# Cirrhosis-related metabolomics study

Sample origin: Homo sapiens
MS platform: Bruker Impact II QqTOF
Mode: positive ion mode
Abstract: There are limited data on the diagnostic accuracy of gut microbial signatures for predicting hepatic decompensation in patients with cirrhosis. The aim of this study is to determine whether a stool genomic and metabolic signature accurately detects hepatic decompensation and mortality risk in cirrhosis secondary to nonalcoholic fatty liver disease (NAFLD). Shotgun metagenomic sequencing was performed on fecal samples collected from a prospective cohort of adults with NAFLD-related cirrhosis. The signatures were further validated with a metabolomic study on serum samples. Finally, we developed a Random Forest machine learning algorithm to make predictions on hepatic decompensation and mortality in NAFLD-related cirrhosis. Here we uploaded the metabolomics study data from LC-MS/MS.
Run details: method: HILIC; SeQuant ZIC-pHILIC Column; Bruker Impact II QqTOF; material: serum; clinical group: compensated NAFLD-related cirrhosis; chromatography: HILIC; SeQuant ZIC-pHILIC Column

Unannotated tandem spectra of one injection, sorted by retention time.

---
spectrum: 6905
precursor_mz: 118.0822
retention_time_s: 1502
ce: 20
mz_values: [118.0861]
intensity_values: [100]

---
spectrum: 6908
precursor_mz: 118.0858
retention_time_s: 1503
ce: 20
mz_values: [118.0860]
intensity_values: [100]

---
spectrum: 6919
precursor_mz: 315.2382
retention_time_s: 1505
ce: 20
mz_values: [315.2332]
intensity_values: [100]

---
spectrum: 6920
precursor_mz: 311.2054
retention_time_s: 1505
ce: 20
mz_values: [311.2023]
intensity_values: [100]

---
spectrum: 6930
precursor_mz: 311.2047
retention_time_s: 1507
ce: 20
mz_values: [311.2031, 223.1105]
intensity_values: [100, 70]

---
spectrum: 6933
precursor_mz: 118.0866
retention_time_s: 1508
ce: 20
mz_values: [118.0857]
intensity_values: [100]

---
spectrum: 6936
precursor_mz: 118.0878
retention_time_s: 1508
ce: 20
mz_values: [118.0863]
intensity_values: [100]

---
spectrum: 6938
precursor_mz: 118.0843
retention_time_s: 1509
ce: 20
mz_values: [118.0860]
intensity_values: [100]

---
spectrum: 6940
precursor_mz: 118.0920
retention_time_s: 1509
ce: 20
mz_values: [118.0858]
intensity_values: [100]

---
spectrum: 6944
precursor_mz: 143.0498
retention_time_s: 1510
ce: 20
mz_values: [83.0219]
intensity_values: [100]

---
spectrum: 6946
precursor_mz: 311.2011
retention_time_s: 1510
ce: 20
mz_values: [311.2013]
intensity_values: [100]

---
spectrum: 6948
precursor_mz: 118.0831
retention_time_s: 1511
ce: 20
mz_values: [118.0867]
intensity_values: [100]

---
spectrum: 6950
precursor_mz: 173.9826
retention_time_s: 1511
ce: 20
mz_values: [118.0868]
intensity_values: [100]

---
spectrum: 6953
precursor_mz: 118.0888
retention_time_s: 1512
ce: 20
mz_values: [118.0864]
intensity_values: [100]

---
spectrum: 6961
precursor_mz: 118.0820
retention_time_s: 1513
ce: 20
mz_values: [118.0854]
intensity_values: [100]

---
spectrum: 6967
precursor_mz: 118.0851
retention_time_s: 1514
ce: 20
mz_values: [118.0869]
intensity_values: [100]

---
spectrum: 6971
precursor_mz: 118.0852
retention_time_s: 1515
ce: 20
mz_values: [118.0856]
intensity_values: [100]

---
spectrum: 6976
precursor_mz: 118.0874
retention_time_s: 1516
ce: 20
mz_values: [118.0863]
intensity_values: [100]

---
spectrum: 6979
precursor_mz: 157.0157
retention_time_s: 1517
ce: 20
mz_values: [98.9762]
intensity_values: [100]

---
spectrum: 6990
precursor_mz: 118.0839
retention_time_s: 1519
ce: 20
mz_values: [118.0865]
intensity_values: [100]

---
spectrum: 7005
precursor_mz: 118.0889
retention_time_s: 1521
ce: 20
mz_values: [118.0857]
intensity_values: [100]

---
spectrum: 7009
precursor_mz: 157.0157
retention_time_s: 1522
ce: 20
mz_values: [98.9756]
intensity_values: [100]

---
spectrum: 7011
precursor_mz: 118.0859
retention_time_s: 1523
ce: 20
mz_values: [118.0859]
intensity_values: [100]

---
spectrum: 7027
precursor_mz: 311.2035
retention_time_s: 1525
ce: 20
mz_values: [311.2023]
intensity_values: [100]

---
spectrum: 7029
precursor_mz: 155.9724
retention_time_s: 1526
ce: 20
mz_values: [98.9757]
intensity_values: [100]

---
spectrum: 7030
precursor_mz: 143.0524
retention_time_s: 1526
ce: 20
mz_values: [83.0221]
intensity_values: [100]

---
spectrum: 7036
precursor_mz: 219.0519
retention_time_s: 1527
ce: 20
mz_values: [98.9763]
intensity_values: [100]

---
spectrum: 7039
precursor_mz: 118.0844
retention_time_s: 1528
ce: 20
mz_values: [118.0859]
intensity_values: [100]

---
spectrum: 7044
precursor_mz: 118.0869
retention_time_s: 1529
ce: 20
mz_values: [118.0860]
intensity_values: [100]

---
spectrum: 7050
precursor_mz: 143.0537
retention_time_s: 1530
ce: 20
mz_values: [83.0215]
intensity_values: [100]

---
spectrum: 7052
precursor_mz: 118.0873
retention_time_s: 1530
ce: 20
mz_values: [118.0855]
intensity_values: [100]

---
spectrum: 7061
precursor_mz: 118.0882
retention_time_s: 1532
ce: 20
mz_values: [118.0866]
intensity_values: [100]

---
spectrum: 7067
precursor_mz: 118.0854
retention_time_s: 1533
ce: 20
mz_values: [118.0864]
intensity_values: [100]

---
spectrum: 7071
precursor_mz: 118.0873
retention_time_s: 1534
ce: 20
mz_values: [118.0864]
intensity_values: [100]

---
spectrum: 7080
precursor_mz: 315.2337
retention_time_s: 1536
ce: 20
mz_values: [315.2335]
intensity_values: [100]

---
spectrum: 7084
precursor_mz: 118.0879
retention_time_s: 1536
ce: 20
mz_values: [118.0867]
intensity_values: [100]

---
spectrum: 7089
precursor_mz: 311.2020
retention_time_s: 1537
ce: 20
mz_values: [311.2007]
intensity_values: [100]

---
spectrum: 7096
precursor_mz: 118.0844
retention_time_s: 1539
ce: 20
mz_values: [118.0863]
intensity_values: [100]

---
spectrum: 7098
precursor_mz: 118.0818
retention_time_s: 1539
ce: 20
mz_values: [118.0855]
intensity_values: [100]

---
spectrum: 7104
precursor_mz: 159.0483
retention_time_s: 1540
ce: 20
mz_values: [98.9752]
intensity_values: [100]

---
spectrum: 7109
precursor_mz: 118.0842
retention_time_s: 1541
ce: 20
mz_values: [118.0863]
intensity_values: [100]

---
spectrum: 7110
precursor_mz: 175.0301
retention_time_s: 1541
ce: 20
mz_values: [118.0864]
intensity_values: [100]

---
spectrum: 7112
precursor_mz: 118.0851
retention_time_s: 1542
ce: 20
mz_values: [118.0851]
intensity_values: [100]

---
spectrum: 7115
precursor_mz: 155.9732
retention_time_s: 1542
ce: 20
mz_values: [98.9767]
intensity_values: [100]

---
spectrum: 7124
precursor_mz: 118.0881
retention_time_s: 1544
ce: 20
mz_values: [118.0858]
intensity_values: [100]

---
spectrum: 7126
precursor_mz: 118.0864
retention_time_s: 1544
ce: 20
mz_values: [118.0863]
intensity_values: [100]

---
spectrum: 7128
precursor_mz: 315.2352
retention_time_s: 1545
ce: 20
mz_values: [315.2349]
intensity_values: [100]

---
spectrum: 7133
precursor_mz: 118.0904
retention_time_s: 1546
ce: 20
mz_values: [118.0855]
intensity_values: [100]

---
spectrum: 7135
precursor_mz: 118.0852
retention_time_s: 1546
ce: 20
mz_values: [118.0858]
intensity_values: [100]

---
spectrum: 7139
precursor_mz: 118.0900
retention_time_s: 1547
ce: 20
mz_values: [118.0867]
intensity_values: [100]

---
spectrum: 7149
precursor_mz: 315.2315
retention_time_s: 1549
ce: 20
mz_values: [315.2343]
intensity_values: [100]

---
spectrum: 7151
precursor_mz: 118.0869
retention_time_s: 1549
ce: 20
mz_values: [118.0858]
intensity_values: [100]

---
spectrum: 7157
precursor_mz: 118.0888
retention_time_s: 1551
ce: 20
mz_values: [118.0853]
intensity_values: [100]

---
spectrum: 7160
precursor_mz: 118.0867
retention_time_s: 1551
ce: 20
mz_values: [118.0860]
intensity_values: [100]

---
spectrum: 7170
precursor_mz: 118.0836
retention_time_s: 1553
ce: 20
mz_values: [118.0861]
intensity_values: [100]

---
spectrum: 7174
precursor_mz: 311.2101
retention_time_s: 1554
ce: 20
mz_values: [311.2028]
intensity_values: [100]

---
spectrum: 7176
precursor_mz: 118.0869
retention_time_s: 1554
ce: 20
mz_values: [118.0866]
intensity_values: [100]

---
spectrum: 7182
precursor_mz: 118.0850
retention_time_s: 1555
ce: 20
mz_values: [118.0859]
intensity_values: [100]

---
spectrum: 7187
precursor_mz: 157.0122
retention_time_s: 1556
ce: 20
mz_values: [98.9751]
intensity_values: [100]

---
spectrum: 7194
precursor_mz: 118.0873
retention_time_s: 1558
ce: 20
mz_values: [118.0862]
intensity_values: [100]
